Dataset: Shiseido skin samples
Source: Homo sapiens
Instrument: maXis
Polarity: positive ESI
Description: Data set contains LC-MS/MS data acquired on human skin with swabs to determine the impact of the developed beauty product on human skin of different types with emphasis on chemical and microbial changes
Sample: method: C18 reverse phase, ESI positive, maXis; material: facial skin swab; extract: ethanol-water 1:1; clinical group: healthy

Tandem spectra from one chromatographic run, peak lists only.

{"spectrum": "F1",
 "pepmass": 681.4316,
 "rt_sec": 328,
 "peaks": [[678.9623,95],[678.8999,88],[645.3801,82],[620.2360,70],[612.3607,82],[602.7184,83],[591.3117,69],[577.7750,94],[573.0219,70],[546.0889,75],[543.8088,94],[536.3016,100],[466.8542,80],[412.2853,78],[392.8557,80],[355.0650,96],[333.8090,83],[273.2153,77],[267.0715,85],[263.9114,74],[248.1013,90],[206.9260,91]]}

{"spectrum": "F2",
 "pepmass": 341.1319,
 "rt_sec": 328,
 "peaks": [[341.1297,100],[338.9171,10],[329.8998,16],[324.8837,9],[315.8513,9],[309.0585,16],[305.1060,13],[300.9174,15],[295.9248,20],[294.9010,14],[292.9068,9],[208.9669,19],[192.9425,8],[191.1473,18],[191.0545,15],[190.9560,57],[172.9422,18],[157.0858,15],[154.9382,14],[136.9206,71],[102.0905,23]]}

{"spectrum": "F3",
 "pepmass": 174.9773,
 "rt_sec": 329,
 "peaks": [[174.9756,100],[164.9586,9],[156.9756,16],[154.9572,16],[138.9757,1],[134.0083,14],[130.0408,7],[119.9606,6],[115.0711,6]]}

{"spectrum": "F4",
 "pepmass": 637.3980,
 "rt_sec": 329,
 "peaks": [[637.3970,100],[635.4178,10],[635.3445,13],[634.8813,9],[619.9522,8],[605.6193,8],[596.7648,10],[589.5977,7],[566.6375,10],[521.3534,10],[466.8086,7],[450.2459,8],[434.0042,8],[340.8932,8],[302.2098,9],[259.1515,7],[244.1690,9],[177.1128,8],[131.1072,8],[117.0890,9],[107.0896,7],[87.0484,9]]}

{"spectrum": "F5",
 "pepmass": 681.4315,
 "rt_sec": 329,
 "peaks": [[678.8526,59],[653.2318,39],[648.8323,47],[637.9250,41],[602.8278,55],[598.3975,42],[570.7557,42],[570.6833,59],[565.3213,43],[559.4005,50],[558.2814,47],[451.7813,43],[449.1468,39],[448.3487,41],[415.3000,39],[399.2112,47],[380.0237,53],[317.0712,46],[289.0825,54],[284.1299,53],[177.1173,49],[117.0931,100]]}

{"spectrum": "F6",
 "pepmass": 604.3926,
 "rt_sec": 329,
 "peaks": [[602.8557,54],[602.7709,43],[544.4644,57],[498.2511,43],[489.3113,43],[476.0213,44],[436.1050,46],[429.8382,40],[429.7516,41],[376.3094,41],[367.0568,41],[363.3578,41],[203.0196,49],[175.1322,55],[161.1167,64],[147.1022,81],[131.1069,47],[117.0930,100],[117.0514,55],[103.1104,47],[103.0740,71],[87.0452,72]]}

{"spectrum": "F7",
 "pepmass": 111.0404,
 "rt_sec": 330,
 "peaks": [[97.0291,48],[92.9569,15],[92.9408,17],[88.0236,100],[87.0038,23],[79.0196,13],[74.9773,19]]}

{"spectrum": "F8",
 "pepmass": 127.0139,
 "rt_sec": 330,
 "peaks": [[127.0115,100],[100.0774,40]]}

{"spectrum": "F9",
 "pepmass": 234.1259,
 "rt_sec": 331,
 "peaks": [[232.1209,12],[232.0792,9],[229.1423,10],[222.8969,5],[222.0418,5],[221.1173,13],[221.0314,27],[220.1147,100],[211.1078,40],[203.0190,15],[202.9563,12],[199.9258,5],[198.9326,7],[191.9419,12],[183.1771,36],[175.1061,6],[153.1012,6],[134.9998,8],[109.1079,9],[98.9947,10],[98.9757,21],[95.0886,10]]}

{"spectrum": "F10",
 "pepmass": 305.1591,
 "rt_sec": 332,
 "peaks": [[305.1587,100],[303.1850,7],[303.1444,4],[296.9657,8],[296.8880,8],[296.1588,6],[292.2459,5],[286.9372,5],[285.2817,7],[270.8838,8],[267.9130,5],[259.9368,6],[249.9035,6],[238.8863,5],[235.0592,4]]}

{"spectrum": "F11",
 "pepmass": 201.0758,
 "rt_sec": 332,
 "peaks": [[201.0748,100],[199.1063,14],[193.9384,4],[192.9406,12],[191.9396,17],[164.9245,2],[159.9675,8]]}

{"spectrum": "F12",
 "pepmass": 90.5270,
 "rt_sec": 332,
 "peaks": [[90.5249,27],[88.0239,100],[80.4757,11],[79.0192,98],[77.9641,9]]}

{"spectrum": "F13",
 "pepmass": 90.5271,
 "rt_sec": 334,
 "peaks": [[90.5263,12],[88.0246,100],[81.0159,20],[79.0185,42]]}

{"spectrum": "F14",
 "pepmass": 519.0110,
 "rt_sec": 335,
 "peaks": [[519.0074,32],[517.3843,38],[517.3022,39],[508.0053,44],[507.5029,100],[502.3525,28],[495.9734,50],[471.3994,27],[463.7983,34],[451.5199,31],[421.2462,43],[404.4869,29],[375.7562,44],[290.8951,30],[252.1650,26],[247.9346,42],[195.1027,28],[117.0904,38],[103.0766,37],[97.1006,28],[95.0097,25],[89.0618,34]]}

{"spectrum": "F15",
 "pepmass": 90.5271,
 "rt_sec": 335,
 "peaks": [[88.1169,6],[88.0241,100],[81.0140,13],[79.0211,26],[74.9774,15]]}

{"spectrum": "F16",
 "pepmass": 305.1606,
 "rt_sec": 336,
 "peaks": [[305.1607,100],[303.3145,5],[303.2191,3],[303.1906,2],[297.8889,6],[286.9311,4],[285.9181,6],[267.9156,7],[261.0300,3],[233.0689,4],[172.9598,1],[167.1073,3],[135.1200,6],[103.0798,4]]}

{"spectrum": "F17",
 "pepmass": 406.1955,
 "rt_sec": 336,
 "peaks": [[406.1951,100],[400.7061,6],[399.8891,4],[396.1804,5],[390.1784,5],[389.1932,10],[388.8972,12],[388.1812,49],[369.8453,4],[357.3560,7],[353.8498,6],[349.8545,5],[332.8701,7],[313.2198,4],[312.2379,8],[287.1890,5],[274.8958,4],[269.1800,4],[259.0526,5],[194.9126,7],[175.9803,6],[109.0643,5]]}

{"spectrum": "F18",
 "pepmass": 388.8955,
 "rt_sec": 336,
 "peaks": [[388.8916,100],[387.2957,20],[387.1463,19],[386.8797,39],[372.9127,19],[371.1044,19],[370.8813,53],[368.8795,28],[334.8717,22],[330.8738,30],[320.8923,27],[316.8565,37],[312.9132,27],[308.9095,27],[306.0729,22],[301.3583,19],[274.9252,29],[273.0921,19],[233.9048,27],[215.8908,24],[202.9482,26],[167.0956,19]]}

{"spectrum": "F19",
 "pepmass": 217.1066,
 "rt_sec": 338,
 "peaks": [[217.1056,100],[168.0143,5],[85.1003,12]]}

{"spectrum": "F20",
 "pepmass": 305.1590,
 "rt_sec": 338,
 "peaks": [[305.1582,100],[303.1366,4],[288.9235,3],[287.1113,4],[286.9396,4],[271.9227,5],[213.2391,6],[212.2375,34],[209.0666,4],[91.0555,36]]}

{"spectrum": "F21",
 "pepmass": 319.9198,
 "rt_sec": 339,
 "peaks": [[308.9066,63],[307.8952,45],[302.0963,37],[299.9178,72],[297.8908,34],[290.9019,38],[281.1413,43],[271.9273,36],[270.0529,50],[263.8859,49],[263.0781,23],[261.9516,21],[250.9484,100],[242.9400,75],[232.9326,56],[223.9246,50],[215.9176,43],[205.9141,52],[196.9169,27],[195.0111,26],[149.0027,48],[95.0439,57]]}

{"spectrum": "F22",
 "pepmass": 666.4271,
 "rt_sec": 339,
 "peaks": [[663.9660,69],[663.9086,86],[649.4115,64],[649.2442,66],[626.3903,73],[610.7606,67],[596.2150,69],[590.2650,61],[581.4510,67],[504.2878,68],[496.9893,100],[440.4832,96],[426.7743,61],[373.0309,70],[369.2259,64],[357.3052,73],[262.1451,66],[247.0649,63],[185.1186,69],[131.1191,62],[103.0766,67],[89.0614,76]]}

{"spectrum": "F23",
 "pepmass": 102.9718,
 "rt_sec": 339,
 "peaks": [[102.9721,31],[91.0220,22],[85.9632,22],[84.9609,100]]}

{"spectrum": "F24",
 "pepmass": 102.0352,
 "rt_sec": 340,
 "peaks": [[100.0298,4],[97.0297,100],[88.0225,70],[87.9228,17],[84.9816,17],[84.9585,8],[80.9154,6],[79.0191,35]]}

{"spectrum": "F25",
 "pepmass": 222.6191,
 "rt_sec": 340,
 "peaks": [[221.0309,44],[211.1070,100],[204.0894,47],[203.0429,44],[203.0241,79],[202.0990,41],[201.9462,47],[194.9434,31],[183.1787,39],[179.0303,25],[161.0131,38],[135.1216,19],[134.9171,38],[116.9880,32],[113.1320,45]]}

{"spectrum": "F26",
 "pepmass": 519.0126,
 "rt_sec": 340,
 "peaks": [[517.3718,41],[517.3385,24],[516.5007,63],[509.0015,43],[508.0050,36],[507.4971,100],[498.9867,49],[498.4923,57],[491.1521,24],[430.8525,23],[428.2657,25],[424.4670,40],[398.8590,36],[366.2281,34],[362.8020,25],[290.9041,26],[237.1721,25],[229.9231,33],[219.0726,27],[184.0723,65],[181.0658,28],[125.0015,28]]}

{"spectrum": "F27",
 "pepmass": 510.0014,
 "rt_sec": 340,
 "peaks": [[508.3873,29],[508.0050,29],[507.4962,100],[506.8172,24],[498.9846,57],[498.8047,26],[498.4939,46],[480.4838,41],[472.8223,26],[451.4846,22],[442.9976,31],[421.7877,28],[412.7957,21],[391.8564,26],[369.2221,29],[349.1250,23],[275.0045,23],[263.0931,32],[208.9180,25],[135.1162,33],[133.0880,25],[103.0686,22]]}

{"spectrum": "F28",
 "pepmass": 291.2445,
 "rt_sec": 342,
 "peaks": [[291.2433,100],[289.1549,10],[269.9175,11],[268.9971,13],[268.9523,12],[266.9551,7],[260.9184,9],[249.1276,10],[245.1049,14],[244.9113,8],[231.2102,25],[226.8964,11],[161.1316,9],[149.1326,9],[141.1061,8],[137.1315,21],[119.0873,10],[109.1063,12],[105.0660,14],[98.0996,11],[89.0590,9],[87.0550,10]]}

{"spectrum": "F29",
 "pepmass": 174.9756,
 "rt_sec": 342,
 "peaks": [[174.9731,100],[160.0785,15],[157.9566,6],[156.9770,11],[153.1032,5],[153.0163,10],[142.9940,7],[138.9692,11],[120.0881,11]]}

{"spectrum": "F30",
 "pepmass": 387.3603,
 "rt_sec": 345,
 "peaks": [[387.3589,70],[370.8822,4],[370.0167,2],[368.8721,7],[351.1461,2],[350.8620,4],[345.6905,2],[332.8932,3],[328.9191,3],[328.8570,3],[310.9092,2],[301.0113,2],[298.8473,2],[297.2956,22],[296.2956,100],[273.8511,3],[271.1031,3],[254.8669,3],[224.1067,2],[175.0914,2],[149.1394,3],[144.1068,2]]}
